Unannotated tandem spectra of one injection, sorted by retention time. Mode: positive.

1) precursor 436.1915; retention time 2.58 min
strong (>30%): 157.061
medium (5-30%): 141.018 158.064 225.096 225.126 226.131 249.037 299.090 317.095 335.089 359.121
weak (<5%): 102.048 129.071 254.102 299.028 309.075 336.119 397.094

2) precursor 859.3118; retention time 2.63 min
strong (>30%): 199.022 265.114 441.146
medium (5-30%): 266.117 442.150
weak (<5%): 157.059 181.014 225.128 443.143

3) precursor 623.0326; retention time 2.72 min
strong (>30%): 477.987 540.007 558.016 623.032
medium (5-30%): 289.944 291.937 331.957 351.959 393.967 413.978 415.968 455.987 457.981 475.993 541.014
weak (<5%): 125.991 290.928 413.264

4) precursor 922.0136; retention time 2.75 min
strong (>30%): 922.014
medium (5-30%): 301.031 301.074
weak (<5%): 152.046 170.118 210.960 268.130 272.136 301.148 328.087 383.128 432.121 442.156 499.170 565.946 677.972 789.992

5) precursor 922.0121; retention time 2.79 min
strong (>30%): 922.015
medium (5-30%): 301.075 302.085
weak (<5%): 210.108 283.121 301.139 343.067 356.083 459.165 469.249 482.108 483.167 536.205 537.201 617.222 789.898 790.001 882.769

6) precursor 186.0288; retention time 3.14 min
strong (>30%): 167.056 169.035
medium (5-30%): 133.014 149.999 151.012 151.028 167.003 168.048 170.035 171.036
weak (<5%): 148.994 149.042 150.950 150.983 153.022 168.974

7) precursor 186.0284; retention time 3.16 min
strong (>30%): 167.057 169.035
medium (5-30%): 114.944 132.962 133.012 149.040 151.026 158.102 167.006 168.056 168.984 170.037 171.032

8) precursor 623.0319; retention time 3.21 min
strong (>30%): 477.989 540.007 558.013 623.032
medium (5-30%): 289.942 290.932 331.953 351.957 353.955 393.969 395.972 413.976 415.970 455.985 457.985 475.995 478.989 541.008

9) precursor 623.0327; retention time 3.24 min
strong (>30%): 477.988 540.006 623.031
medium (5-30%): 289.940 290.929 329.955 331.956 351.961 353.956 393.970 413.976 415.971 455.987 457.983 475.994 478.986 541.008 558.016

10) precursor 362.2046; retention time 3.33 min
strong (>30%): 120.079 132.080
medium (5-30%): 98.098 105.074 116.074 117.057 130.065 132.049 133.084 139.114 157.115 161.096 188.144 189.101 217.167 218.170 245.165 249.119

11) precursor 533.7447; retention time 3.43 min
strong (>30%): 136.076 165.053 182.081 245.164 273.161 342.168 388.178
medium (5-30%): 132.081 155.076 209.087 217.171 224.107 242.111 245.127 299.133 370.171 405.224 460.246

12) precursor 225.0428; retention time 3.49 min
strong (>30%): 225.042
medium (5-30%): 207.032 209.013
weak (<5%): 169.035 190.957 191.001 192.000 192.975 192.993 208.031 208.964 210.014 210.992 213.012 214.990 218.982

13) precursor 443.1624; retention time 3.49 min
strong (>30%): 157.010 162.999 216.048 242.025 259.051
medium (5-30%): 180.026 180.130 181.008 198.036 199.021 217.048 224.126 225.130 250.102 260.055 309.140 399.173 443.159

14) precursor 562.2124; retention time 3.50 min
strong (>30%): 126.022 199.148 208.064 217.158 342.173
medium (5-30%): 133.097 143.087 157.100 175.151 189.163 215.141 218.162 260.094 309.224 327.233 343.176 452.248 480.238

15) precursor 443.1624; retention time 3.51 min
strong (>30%): 157.011 216.047 224.126 242.027 259.053
medium (5-30%): 125.031 163.000 180.025 180.136 181.009 198.039 199.023 243.026 250.102 309.140 399.129 399.175 443.164

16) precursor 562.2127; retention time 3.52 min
strong (>30%): 126.022 199.147 208.063 217.157 218.161 342.173
medium (5-30%): 175.148 189.166 197.138 200.153 215.145 260.093 309.219 327.228 343.169 391.203 452.241 480.240

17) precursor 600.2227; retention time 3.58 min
strong (>30%): 148.005 195.009 222.022 307.038 308.037
medium (5-30%): 127.109 177.002 204.013 223.026 232.994 250.019 261.030 280.027 325.049 379.061 395.219 397.074 502.227

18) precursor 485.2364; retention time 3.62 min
strong (>30%): 301.114 368.194 414.198 485.237
medium (5-30%): 149.022 154.045 188.071 225.128 242.151 255.112 282.116 283.106 302.101 302.118 369.172 369.202 396.190 415.204

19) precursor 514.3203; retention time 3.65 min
strong (>30%): 185.091 256.160 284.160
medium (5-30%): 126.021 143.115 145.101 157.100 167.050 171.113 171.150 208.060 211.148 229.163 231.170 335.237 353.246 460.254 478.247

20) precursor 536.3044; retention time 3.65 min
strong (>30%): 120.080 324.153 423.220 536.303
medium (5-30%): 147.997 225.080 233.158 261.122 278.147 305.153 325.157 336.240 377.214 405.211 423.131 424.225
weak (<5%): 354.245 422.250

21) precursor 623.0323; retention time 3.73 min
strong (>30%): 477.989 540.007 558.018 623.033
medium (5-30%): 287.947 289.944 331.953 351.958 353.955 373.965 393.968 413.977 415.973 455.985 457.981 475.994 478.986 541.010

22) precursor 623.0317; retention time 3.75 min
strong (>30%): 477.989 540.006 558.018 623.032
medium (5-30%): 287.947 289.939 331.954 333.949 351.956 353.955 393.970 413.975 415.973 455.990 457.981 475.995 541.011
weak (<5%): 269.933

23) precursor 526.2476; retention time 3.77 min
strong (>30%): 187.151 197.131 215.142
medium (5-30%): 119.084 126.017 131.086 133.098 145.101 233.153 243.143 289.192 307.206 325.214 351.102 353.229 355.231 389.172 407.181

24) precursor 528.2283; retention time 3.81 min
strong (>30%): 197.133 215.143
medium (5-30%): 157.087 171.121 187.148 199.149 200.151 201.121 208.069 209.135 216.144 217.163 223.145 233.153 243.141 325.225 333.227 382.198

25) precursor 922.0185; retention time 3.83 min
strong (>30%): 922.018
medium (5-30%): 201.155 462.270 478.246 480.283 789.981
weak (<5%): 214.059 245.138 331.258 345.127 399.182 440.217 474.208 510.273 592.338 613.316 631.891 677.977

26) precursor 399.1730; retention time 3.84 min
strong (>30%): 242.026 399.171
medium (5-30%): 157.007 162.998 180.027 180.132 181.011 190.118 198.037 199.021 216.047 223.136 241.986 243.033 265.154
weak (<5%): 156.967 252.139 353.168

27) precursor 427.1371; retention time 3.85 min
strong (>30%): 199.021
medium (5-30%): 98.969 135.079 136.060 137.063 143.086 145.067 175.081 179.106 181.010 185.090 193.089 200.024 203.136 213.122 231.137 232.144 303.085

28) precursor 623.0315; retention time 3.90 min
strong (>30%): 477.990 540.006 558.016 623.031
medium (5-30%): 289.942 331.954 351.962 393.970 413.974 415.972 455.987 475.994 478.992 541.011
weak (<5%): 333.949 395.962 457.982 559.019

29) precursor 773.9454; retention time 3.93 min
strong (>30%): 462.266 480.276
medium (5-30%): 126.022 337.251 355.261 463.268 481.279 482.279 498.287
weak (<5%): 464.269 499.290

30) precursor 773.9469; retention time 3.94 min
strong (>30%): 462.266 480.277 481.280
medium (5-30%): 126.022 337.252 355.261 463.270 482.278 498.286
weak (<5%): 464.268 499.290

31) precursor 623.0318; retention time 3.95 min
strong (>30%): 477.988 540.006 558.018 623.031
medium (5-30%): 289.943 331.954 351.959 393.969 413.976 415.972 455.986 457.985 475.994 541.010
weak (<5%): 290.925 373.966 478.985 559.020

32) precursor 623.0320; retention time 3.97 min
strong (>30%): 477.990 540.006 558.018 623.033
medium (5-30%): 289.941 331.952 351.958 353.957 393.972 413.976 415.972 455.988 457.980 475.993 541.010
weak (<5%): 269.938 478.983 559.022

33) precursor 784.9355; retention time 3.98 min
strong (>30%): 462.267 478.261 480.275 496.268 520.265 536.265 537.269 538.279
medium (5-30%): 148.007 335.235 353.242 460.254 479.253 481.279 497.272 502.258 514.272 539.280

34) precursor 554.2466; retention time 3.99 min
strong (>30%): 534.227 536.243 552.232 554.246
medium (5-30%): 147.999 282.030 353.245 355.249 500.216 516.195 517.197 518.216 534.176 535.218 536.165 537.211 537.250 552.129

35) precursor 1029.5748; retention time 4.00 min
strong (>30%): 478.260 479.263 480.274 496.271 514.282
medium (5-30%): 126.021 253.194 307.243 325.252 335.237 353.247 460.252 461.254 462.263 481.279 497.275 498.279 515.284

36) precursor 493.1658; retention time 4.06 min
strong (>30%): 189.016 317.135
medium (5-30%): 135.112 149.020 169.119 190.018 273.187 317.214 318.138 335.236 339.232
weak (<5%): 159.114 171.001 171.115 177.090 191.105 319.142 491.299

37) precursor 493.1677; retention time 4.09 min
strong (>30%): 126.021 189.017 317.136 335.237
medium (5-30%): 131.089 145.105 157.106 161.131 169.121 189.130 197.131 208.061 211.149 215.183 237.170 243.177 317.227 353.258

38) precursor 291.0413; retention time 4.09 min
strong (>30%): 105.034 159.028 234.022
medium (5-30%): 95.009 103.039 118.063 119.087 120.067 141.014 177.032 185.122 216.005 231.059 235.027 237.010 245.041 274.219
weak (<5%): 107.085

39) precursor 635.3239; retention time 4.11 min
strong (>30%): 199.021 329.156
medium (5-30%): 163.000 181.010 200.026 330.159

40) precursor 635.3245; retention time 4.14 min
strong (>30%): 199.021 329.155
medium (5-30%): 162.999 200.018 217.027 330.152 633.309
weak (<5%): 181.005 195.138 331.160 457.168 462.259

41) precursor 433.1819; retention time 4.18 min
strong (>30%): 257.150
medium (5-30%): 105.069 107.039 121.063 122.066 163.111 173.129 199.022 199.152 209.131 217.032 225.166 258.158 259.164 349.134 375.125 431.150 433.184

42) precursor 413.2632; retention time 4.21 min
strong (>30%): 217.159
medium (5-30%): 121.062 123.117 141.127 218.161 235.168
weak (<5%): 124.123 147.114 175.114 219.164 301.139 413.263

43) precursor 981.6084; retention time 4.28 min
strong (>30%): 462.266 463.269 480.276
medium (5-30%): 337.252 464.272 481.281 498.286
weak (<5%): 319.243 338.255 428.281 446.288 482.279 499.291 516.299

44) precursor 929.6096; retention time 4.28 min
strong (>30%): 325.251 335.235 353.246 428.279 446.290 464.298 465.302
medium (5-30%): 253.195 307.242 326.253 336.240 343.262 354.250 371.256 410.269 429.281 430.293 447.292

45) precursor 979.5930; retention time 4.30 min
strong (>30%): 462.266 463.269 480.277
medium (5-30%): 337.252 338.254 464.272 481.278 498.287
weak (<5%): 319.241 446.290 499.288 516.297

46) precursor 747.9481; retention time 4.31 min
strong (>30%): 462.264 463.269 480.278
medium (5-30%): 337.253 353.247 446.292 464.267 481.277 482.279 498.290 499.294 516.295
weak (<5%): 208.063 319.246 338.252 465.269 517.303 538.287

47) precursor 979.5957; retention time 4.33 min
strong (>30%): 462.265
medium (5-30%): 337.254 338.249 463.270 464.269 480.276 481.272 498.289 516.301 538.278 554.247
weak (<5%): 126.022 319.240 499.286

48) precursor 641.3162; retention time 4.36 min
strong (>30%): 465.281
medium (5-30%): 466.281 467.284 554.246 641.319

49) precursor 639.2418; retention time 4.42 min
strong (>30%): 183.100 331.115
medium (5-30%): 332.117 333.122 465.282
weak (<5%): 184.101 189.016 353.231 466.294

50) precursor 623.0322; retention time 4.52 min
strong (>30%): 477.988 540.005 558.015 623.031
medium (5-30%): 287.944 289.943 331.951 351.962 353.956 373.967 393.972 413.979 415.975 455.986 457.988 475.993 478.992 541.010

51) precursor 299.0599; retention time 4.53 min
strong (>30%): 283.029 299.061
medium (5-30%): 265.019 267.000 281.050 284.029 285.025
weak (<5%): 225.045 227.023 247.018 248.993 266.017 267.998 269.002 282.054

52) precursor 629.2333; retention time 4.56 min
strong (>30%): 189.086 315.118 337.100 504.260
medium (5-30%): 167.107 189.015 207.095 316.120 336.240 337.249 338.102 412.283 413.285 414.300 505.268 522.275
weak (<5%): 190.086 397.307

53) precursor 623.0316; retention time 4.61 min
strong (>30%): 477.986 540.006 558.016 623.031
medium (5-30%): 289.943 315.119 317.131 331.115 331.954 351.958 393.968 413.973 414.299 415.973 455.986 457.984 475.992 541.007

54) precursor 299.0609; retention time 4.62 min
strong (>30%): 283.029 299.060
medium (5-30%): 266.999 281.051 284.029 285.026
weak (<5%): 225.042 265.018 266.023 268.000 268.991 282.051 282.968

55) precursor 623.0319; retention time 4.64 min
strong (>30%): 477.988 540.006 558.013 623.033
medium (5-30%): 287.944 289.941 331.947 351.961 353.954 393.970 413.973 415.972 455.985 457.986 475.994 478.988 541.010
weak (<5%): 290.926

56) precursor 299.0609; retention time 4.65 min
strong (>30%): 283.030 299.060
medium (5-30%): 265.020 266.998 281.051 284.030 285.027
weak (<5%): 225.043 248.989 266.017 267.997 268.992 282.049

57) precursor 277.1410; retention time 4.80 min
strong (>30%): 149.023
medium (5-30%): 107.088 150.027 150.055 183.106 197.093 205.031 215.024 233.127 275.282 277.141
weak (<5%): 121.022 247.934

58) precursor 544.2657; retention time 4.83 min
strong (>30%): 544.264
medium (5-30%): 108.093 126.021 135.070 148.004 174.135 175.156 204.182 250.962 333.280 339.248 542.244

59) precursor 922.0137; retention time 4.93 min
strong (>30%): 922.013
medium (5-30%): 120.087 301.143 315.171 389.235 477.324 502.029 638.101 702.076 919.564

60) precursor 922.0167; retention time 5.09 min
strong (>30%): 922.017
medium (5-30%): 116.077 236.245 291.165 354.979 472.227 472.308 473.286 477.278 495.268 610.164 635.386

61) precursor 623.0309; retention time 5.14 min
strong (>30%): 477.987 540.006 558.015 623.031
medium (5-30%): 289.943 331.955 333.948 351.957 393.970 413.980 415.972 455.987 457.982 475.995 478.976 541.011 559.031
weak (<5%): 353.957

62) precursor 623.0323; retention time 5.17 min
strong (>30%): 477.991 540.009 623.032
medium (5-30%): 289.943 291.940 329.953 331.952 351.962 353.956 393.971 411.983 413.979 415.972 455.986 475.993 478.968 541.008 558.014

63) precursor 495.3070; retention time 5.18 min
strong (>30%): 495.304
medium (5-30%): 100.079 101.064 107.052 117.070 119.080 123.115 133.097 147.115 175.148 184.066 187.145 189.038 189.171 209.126 225.165 226.158 248.106

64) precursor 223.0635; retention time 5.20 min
strong (>30%): 95.088 167.961 169.040 190.996 196.975 207.003 207.038 208.036 208.982 209.017 210.010
medium (5-30%): 108.044 111.048 177.149 181.018

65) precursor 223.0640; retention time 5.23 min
strong (>30%): 149.019 153.005 165.001 190.951 191.001 196.972 207.029 207.055 209.017
medium (5-30%): 123.049 177.961 207.003 210.022 214.986

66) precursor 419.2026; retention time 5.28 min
strong (>30%): 199.020
medium (5-30%): 110.980 149.021 161.094 162.998 176.098 181.009 197.129 200.023 209.138 221.053 321.166 355.210 402.965 417.268 419.203

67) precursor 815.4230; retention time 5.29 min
strong (>30%): 199.020 419.203
medium (5-30%): 181.009 184.072 420.203
weak (<5%): 198.952 200.025 421.202 421.222 441.183

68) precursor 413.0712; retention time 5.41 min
strong (>30%): 119.086 413.072
medium (5-30%): 107.088 120.088 135.077 358.069
weak (<5%): 301.140 359.072

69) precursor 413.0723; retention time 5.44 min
strong (>30%): 119.085 413.073
medium (5-30%): 95.092 104.067 107.084 115.058 120.087 135.061 143.090 145.101 148.997 247.087 287.000 301.138 302.146 337.195 344.969 345.928

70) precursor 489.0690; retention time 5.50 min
strong (>30%): 489.066
medium (5-30%): 107.090
weak (<5%): 95.081 104.035 119.085 124.139 157.104 159.118 177.167 196.063 205.162 211.129 225.049 227.191 248.029 259.012 259.143 418.024

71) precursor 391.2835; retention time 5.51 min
strong (>30%): 149.023 225.042 285.010 299.060
medium (5-30%): 150.027 223.060 226.040 227.036 266.996 268.976 281.054 286.006 300.056 301.059 302.999 303.029 355.070 356.075

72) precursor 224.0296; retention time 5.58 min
strong (>30%): 98.980 111.041 138.046 143.073 180.117 207.031 209.024

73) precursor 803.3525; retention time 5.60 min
strong (>30%): 413.071
medium (5-30%): 184.071 413.268 414.073 414.271 415.072
weak (<5%): 301.129 413.196 416.061

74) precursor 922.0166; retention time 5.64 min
strong (>30%): 922.025
medium (5-30%): 184.075 200.949 301.140 413.262 535.038 560.216 599.197 691.601

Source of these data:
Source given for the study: animalia
Mass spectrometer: maXis
Preparation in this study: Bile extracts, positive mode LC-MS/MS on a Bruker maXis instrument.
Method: positive mode LC-MS/MS, maXis
Material: bile
Title: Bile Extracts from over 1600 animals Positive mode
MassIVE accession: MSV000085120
